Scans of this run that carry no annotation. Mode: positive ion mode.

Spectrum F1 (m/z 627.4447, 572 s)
peak_list = [(627.4438,33),(625.4977,53),(622.4216,42),(622.1068,37),(621.4266,95),(563.3836,75),(525.3566,36),(505.3357,52),(503.3144,31),(447.2935,100),(438.2909,81),(389.2458,72),(380.2492,31),(371.2442,49),(363.9139,35),(317.1736,48),(273.1888,70),(267.1774,80),(247.8330,71),(244.1664,65),(233.1746,42),(228.8201,48),(186.1221,77),(175.1335,88),(157.1131,34),(117.0919,98),(99.0798,46),(81.0306,52)]

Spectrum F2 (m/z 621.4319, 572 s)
peak_list = [(619.5266,83),(619.4374,59),(619.4082,46),(619.3633,100),(619.0839,45),(505.3295,23),(467.3027,28),(447.2913,49),(438.2811,30),(409.7648,26),(409.2709,32),(389.2480,41),(380.7481,33),(380.2441,33),(371.2409,29),(351.2281,22),(302.2077,60),(286.8533,23),(267.1788,44),(248.1654,26),(247.8289,47),(233.1765,36),(215.1455,34),(186.1262,51),(175.1329,71),(117.0899,88),(101.0969,22),(81.0304,68)]

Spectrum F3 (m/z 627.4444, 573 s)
peak_list = [(627.4512,56),(625.5011,66),(621.4164,98),(563.3768,79),(505.3389,56),(467.3056,33),(447.2910,61),(438.2875,51),(409.7762,27),(409.2484,31),(389.2491,52),(380.2499,30),(317.1745,40),(306.2087,30),(305.8719,33),(286.8627,34),(273.1881,41),(267.1745,90),(248.1664,37),(247.8330,93),(244.1664,70),(233.1765,48),(186.1244,49),(175.1332,32),(117.0910,100),(99.0817,29),(87.0434,31),(81.0308,49)]

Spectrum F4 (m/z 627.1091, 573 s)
peak_list = [(627.1085,33),(625.5049,82),(622.4178,35),(621.4257,68),(563.3766,31),(505.3326,67),(496.3289,36),(467.3120,37),(447.2915,72),(438.7884,40),(438.2852,38),(389.2555,85),(325.2225,32),(317.1751,51),(305.8720,35),(273.1784,30),(267.1787,100),(248.1672,35),(247.8328,41),(244.1680,64),(233.1797,34),(228.8154,31),(215.1451,44),(186.1265,60),(175.1337,50),(117.0917,82),(99.0806,48),(87.0451,33)]

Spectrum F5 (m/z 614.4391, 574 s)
peak_list = [(611.8984,36),(611.4033,39),(588.3717,16),(563.3882,17),(527.3805,16),(505.3176,19),(487.3260,18),(447.2948,33),(425.2999,18),(387.2276,16),(371.2374,16),(314.2042,14),(254.1738,14),(235.1663,19),(233.1727,17),(215.1535,16),(196.1393,26),(195.8015,16),(195.1477,55),(186.1247,25),(185.1151,17),(175.1336,31),(166.1320,26),(137.1083,42),(117.0907,100),(99.0814,66),(87.0414,35),(81.0324,41)]

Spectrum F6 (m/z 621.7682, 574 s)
peak_list = [(619.5258,52),(619.4361,31),(619.3655,92),(619.0856,34),(563.3762,36),(505.3364,53),(496.3296,38),(467.3133,48),(447.2984,40),(438.2868,56),(409.2697,50),(389.2510,59),(380.2473,56),(351.2260,41),(305.8733,33),(302.2086,46),(273.1860,45),(267.1790,33),(247.8306,100),(244.1664,36),(233.1759,50),(215.1448,35),(186.1269,69),(175.1328,41),(117.0904,81),(115.0752,33),(99.0804,54),(81.0316,74)]

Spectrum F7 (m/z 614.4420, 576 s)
peak_list = [(614.4345,14),(612.4634,17),(612.4137,17),(611.8884,42),(611.4700,22),(611.3894,22),(611.3396,13),(564.3708,23),(563.3775,18),(505.3397,21),(389.2445,15),(259.8468,19),(233.1758,31),(215.1492,39),(195.8071,40),(195.1467,22),(186.1243,17),(175.1334,88),(166.1285,27),(157.1215,23),(137.1061,20),(118.0956,15),(117.0900,100),(115.0772,24),(108.0869,92),(99.0816,34),(87.0436,40),(81.0323,35)]

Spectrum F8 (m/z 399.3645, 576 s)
peak_list = [(399.3597,100),(397.3817,10),(397.2886,39),(388.2606,16),(380.3065,12),(372.8593,8),(353.2667,8),(299.1836,10),(295.1891,10),(261.1287,10),(247.7695,16),(233.0846,11),(229.1563,8),(190.8910,11),(190.1675,8),(189.1650,11),(163.0824,17),(161.1350,10),(161.1202,11),(149.9832,12),(135.1199,15),(111.1192,15),(111.0403,12),(110.0622,12),(109.0675,42),(97.0649,8),(95.0831,11)]

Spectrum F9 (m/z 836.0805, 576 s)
peak_list = [(836.0840,100),(834.1061,14),(833.6555,11),(833.5947,18),(833.1011,24),(833.0589,14),(832.7056,15),(795.5432,24),(783.1807,11),(757.5483,10),(679.4560,12),(670.4558,11),(583.3978,21),(554.3739,13),(496.3356,28),(467.3050,28),(447.3053,18),(438.7869,11),(438.2888,15),(371.2462,13),(233.1771,32),(175.1308,25),(157.1211,24),(117.0922,23),(101.0935,24),(100.0834,10),(99.0811,18),(87.0456,24)]

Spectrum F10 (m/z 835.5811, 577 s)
peak_list = [(835.5784,100),(833.6053,22),(833.0925,15),(832.6841,8),(831.6747,9),(783.5292,8),(783.1841,7),(679.4759,7),(554.8714,12),(553.8614,7),(525.3566,11),(524.3441,8),(505.3440,10),(496.3246,9),(467.3021,7),(447.2929,8),(438.7936,8),(438.2886,11),(389.2506,8),(344.9001,10),(325.2145,10),(267.1755,9),(186.1230,8),(157.1230,10),(157.1044,9),(117.0900,22),(99.0806,19),(87.0429,13)]

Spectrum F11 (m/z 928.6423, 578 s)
peak_list = [(928.6411,100),(926.7249,16),(926.6669,15),(926.1788,30),(920.6605,18),(912.6281,15),(908.6239,18),(908.1235,32),(907.6181,32),(853.5911,21),(844.0724,12),(737.4990,26),(679.4588,36),(622.4296,12),(621.4195,28),(563.3755,32),(506.3363,12),(505.3345,20),(448.2964,11),(447.2887,15),(389.2483,15),(331.2087,17),(255.1591,13),(233.1756,20),(203.1278,19),(175.1301,18),(115.0763,16),(87.0434,41)]

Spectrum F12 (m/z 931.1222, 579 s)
peak_list = [(931.1235,100),(929.1635,41),(929.0035,2),(928.6487,32),(928.1411,27),(927.6859,3),(920.6598,3),(911.6204,3),(908.6216,4),(908.1241,6),(907.6175,6),(885.1277,2),(853.5978,2),(795.5508,4),(737.5096,4),(679.4596,3),(621.4104,5),(563.3746,5),(505.3274,3),(457.2762,2),(447.2965,5),(389.2423,2),(273.1905,2),(203.1287,4),(157.1207,3),(117.0908,3),(99.0798,3),(87.0445,13)]

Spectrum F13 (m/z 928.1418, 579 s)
peak_list = [(928.1442,100),(926.1745,27),(925.6606,16),(924.0126,16),(909.1138,12),(908.6282,25),(908.1208,51),(907.6143,61),(879.0861,10),(795.5468,24),(737.5095,21),(679.4622,14),(622.4224,14),(621.4208,20),(591.3842,10),(563.3776,14),(505.3314,17),(417.2437,9),(389.2437,11),(360.2508,11),(359.2076,11),(337.1023,15),(291.2230,12),(203.1324,17),(117.0908,19),(99.0818,19),(87.0443,78),(81.0322,10)]

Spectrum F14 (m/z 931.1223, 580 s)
peak_list = [(931.1215,100),(929.1542,31),(929.0290,2),(928.6453,35),(928.1437,26),(927.5945,2),(926.6757,2),(909.1260,2),(908.6119,3),(908.1251,5),(907.6148,7),(878.5934,2),(854.5764,2),(853.5909,1),(795.5503,1),(737.5079,2),(679.4636,3),(563.3790,2),(505.3347,4),(447.2957,1),(200.1213,2),(175.1330,2),(157.1240,2),(145.0873,2),(117.0919,1),(101.0952,1),(87.0430,10),(81.0304,2)]

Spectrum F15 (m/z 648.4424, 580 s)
peak_list = [(648.4427,71),(646.8961,2),(646.7900,4),(646.5023,3),(646.4435,5),(645.7796,3),(645.4868,4),(555.3787,3),(505.3296,4),(487.3296,4),(467.5327,2),(445.2757,4),(438.2926,3),(380.1746,3),(365.1506,4),(361.2112,2),(339.0971,3),(338.1136,14),(337.1049,100),(337.0527,3),(273.1718,3),(255.1589,3),(247.8321,4),(216.0715,3),(215.1433,6),(176.1367,3),(117.0896,6),(81.0305,6)]

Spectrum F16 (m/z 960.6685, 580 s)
peak_list = [(960.6646,100),(958.6903,18),(958.1816,13),(957.6962,6),(957.6626,5),(957.5974,5),(957.3168,2),(957.1945,5),(931.1179,2),(893.6451,2),(873.0714,3),(795.5443,6),(793.5985,4),(792.5863,11),(737.5064,5),(680.4639,3),(621.4267,2),(617.4969,3),(565.4077,2),(564.3671,3),(563.3797,3),(561.3505,4),(513.3138,2),(371.2436,2),(256.1652,3),(175.1307,3),(117.0899,5),(87.0429,5)]

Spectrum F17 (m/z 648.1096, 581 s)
peak_list = [(648.1085,100),(646.4537,3),(621.4036,2),(563.3757,3),(561.3548,3),(447.2962,2),(389.2483,3),(363.9174,3),(338.1103,9),(337.1057,48),(337.0592,3),(305.8750,3),(302.7071,2),(233.1729,5),(228.1375,2),(215.1433,3),(186.1265,6),(175.1363,6),(101.0941,3),(99.0802,4),(81.0308,7)]

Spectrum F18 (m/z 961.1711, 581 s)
peak_list = [(961.1674,100),(959.6595,29),(959.1885,6),(958.8943,2),(958.6859,16),(958.5776,2),(958.1924,15),(958.0148,2),(957.6900,8),(957.2976,2),(957.1790,5),(950.9372,2),(937.6270,1),(912.6410,2),(873.0838,2),(853.5683,3),(797.5621,2),(795.5471,2),(793.6331,2),(793.4794,2),(792.6047,2),(737.5064,5),(621.4232,3),(563.3630,2),(175.1315,3),(117.0892,3),(115.0757,2),(81.0305,2)]

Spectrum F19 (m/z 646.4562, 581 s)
peak_list = [(643.4670,10),(643.1003,10),(641.4464,14),(641.1248,10),(621.4205,17),(582.3722,8),(545.3748,8),(487.3205,8),(468.3189,11),(438.7885,12),(389.2574,8),(380.2405,14),(337.1057,100),(337.0693,11),(329.1930,9),(325.2324,9),(305.8727,14),(267.1787,16),(247.8378,11),(244.1692,9),(215.1449,18),(186.1249,14),(175.1356,11),(156.9857,9),(117.0912,11),(99.0789,12),(87.0429,17)]

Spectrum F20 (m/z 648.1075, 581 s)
peak_list = [(648.1093,100),(646.4656,4),(646.1201,3),(645.8011,3),(645.4883,2),(641.4413,2),(621.4182,5),(505.3379,3),(496.3304,3),(467.3113,3),(447.2939,3),(389.2555,3),(338.1101,8),(337.1044,48),(305.8751,2),(302.2115,4),(273.1809,2),(248.1664,2),(244.1667,5),(233.1755,3),(215.1434,5),(186.1254,3),(175.1362,2),(117.0901,5),(115.9662,2),(115.0766,3),(101.0975,3),(99.0799,5)]

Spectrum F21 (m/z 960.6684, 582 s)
peak_list = [(960.6656,100),(958.6910,14),(958.1935,17),(957.7504,2),(957.6780,3),(957.6335,3),(957.1793,3),(911.6322,2),(854.5897,2),(853.6061,2),(795.5368,3),(793.4941,2),(792.5879,2),(737.5023,2),(680.4703,2),(679.4506,3),(621.4187,3),(563.3879,2),(505.3341,2),(447.2873,2),(233.1767,2),(186.1254,2),(175.1334,2),(157.1204,2),(117.0907,2),(99.0804,2),(87.0458,2),(81.0311,2)]

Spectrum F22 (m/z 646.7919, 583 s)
peak_list = [(646.7847,13),(621.4171,15),(608.4190,17),(563.3713,14),(561.3613,14),(525.8525,13),(496.8322,14),(496.3391,16),(467.3087,17),(447.2829,16),(409.2761,15),(380.2560,16),(364.2494,15),(337.1059,100),(325.2208,14),(306.2014,18),(305.8708,17),(273.1884,17),(267.1737,16),(248.1626,23),(215.1434,22),(186.1223,13),(175.1323,30),(101.0955,14),(99.0807,20),(81.0313,13)]

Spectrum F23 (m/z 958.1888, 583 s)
peak_list = [(958.1888,100),(956.2039,13),(955.7101,17),(954.7139,9),(954.6446,6),(911.6337,11),(872.5760,6),(854.5774,9),(853.5717,10),(795.5512,8),(793.5353,7),(738.5099,6),(737.4995,23),(679.4598,8),(621.4149,11),(563.3745,19),(505.3334,6),(447.2957,8),(389.2475,7),(387.2357,5),(371.2403,7),(313.2051,6),(233.1791,6),(175.1336,8),(157.1258,6),(117.0926,19),(87.0437,17),(81.0307,8)]

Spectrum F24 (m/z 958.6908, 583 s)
peak_list = [(958.6915,100),(957.1797,15),(956.7212,6),(955.7095,19),(911.6269,17),(900.2677,5),(873.6034,6),(853.5765,17),(796.5434,13),(795.5530,9),(738.5225,9),(737.5058,14),(680.4730,8),(679.4594,14),(677.4470,6),(622.4258,6),(621.4225,17),(563.3824,16),(505.3397,20),(447.2943,19),(389.2509,12),(331.2200,11),(157.1245,7),(157.1035,8),(117.0899,16),(115.0749,7),(99.0819,6),(87.0432,8)]

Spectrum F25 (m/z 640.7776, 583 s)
peak_list = [(638.7602,55),(638.5046,31),(638.4343,88),(638.0961,100),(621.4125,41),(505.3314,63),(503.3226,38),(496.3365,29),(467.8077,30),(467.3067,35),(447.3009,49),(438.2893,48),(389.2509,50),(380.2560,35),(337.1051,43),(325.1942,30),(302.2102,40),(287.1932,31),(286.8614,47),(273.1902,48),(264.1817,36),(247.8292,70),(233.1766,50),(175.1303,64),(117.0901,91),(115.0744,33),(87.0425,56),(81.0297,64)]

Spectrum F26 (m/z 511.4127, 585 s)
peak_list = [(511.4120,100),(509.5089,9),(509.2619,1),(497.3503,1),(496.9392,2),(490.9816,1),(310.0445,1),(299.3113,2),(294.1763,2),(283.1744,2),(282.0918,2),(281.2815,1),(271.2723,2),(269.9671,1),(255.9054,1),(255.2508,2),(254.2548,4),(245.1518,1),(239.1448,1),(228.1406,3),(227.1969,1),(227.1408,18),(190.9023,1),(165.1251,1),(160.9527,2),(159.1360,1),(142.9385,9),(105.0719,1)]

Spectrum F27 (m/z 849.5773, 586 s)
peak_list = [(849.5829,100),(847.8195,6),(847.6065,33),(847.4907,9),(847.2458,9),(847.0847,15),(846.9044,5),(846.5793,10),(845.5872,18),(827.5829,6),(826.5709,6),(807.9932,9),(807.9042,4),(798.9067,6),(797.5391,4),(683.5605,5),(681.5482,5),(679.5211,5),(677.5007,7),(655.9656,5),(643.5050,4),(565.4298,4),(244.1734,5),(233.1771,7),(215.1267,5),(157.1258,8),(115.0776,5),(87.0462,10)]

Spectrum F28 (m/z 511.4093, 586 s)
peak_list = [(511.4125,100),(509.5544,9),(508.3513,9),(495.4083,10),(493.3317,10),(481.2274,10),(458.3871,9),(451.2686,9),(349.2487,13),(348.1926,10),(332.2872,8),(331.2449,9),(327.1978,8),(284.2833,8),(283.2808,23),(281.2374,9),(255.2515,9),(252.0422,8),(243.2429,8),(233.0789,9),(228.1431,10),(227.1411,14),(213.0683,8),(177.1135,9),(177.0927,8),(142.9400,41),(128.9850,10),(89.0542,10)]

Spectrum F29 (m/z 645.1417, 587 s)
peak_list = [(621.4154,67),(612.4175,35),(563.3846,36),(525.3528,37),(505.3368,71),(467.3071,42),(448.2965,35),(447.2953,85),(438.7929,62),(389.2495,73),(380.2473,45),(363.9164,36),(351.2221,34),(331.2007,33),(325.2208,40),(305.8719,49),(302.2038,70),(286.8578,70),(273.1876,36),(247.8306,100),(244.1667,43),(233.1754,75),(215.1457,59),(186.1243,54),(175.1342,61),(117.0907,69),(101.0966,39),(99.0801,38)]

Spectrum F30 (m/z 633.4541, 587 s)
peak_list = [(631.4908,83),(631.4083,42),(621.4100,16),(585.4200,17),(563.3642,24),(505.3419,32),(447.2906,32),(389.2557,24),(380.2512,16),(367.2696,20),(331.2138,18),(319.1869,100),(301.2015,19),(291.2210,24),(273.1892,22),(244.1675,23),(233.1763,37),(215.1481,62),(204.1575,17),(195.1476,25),(186.1284,15),(175.1344,68),(117.0907,93),(108.0860,69),(101.0977,32),(101.0725,19),(99.0800,33),(87.0434,19)]

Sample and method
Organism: Homo sapiens
Instrument: maXis
Material: feces
Title: Danone fermentation study
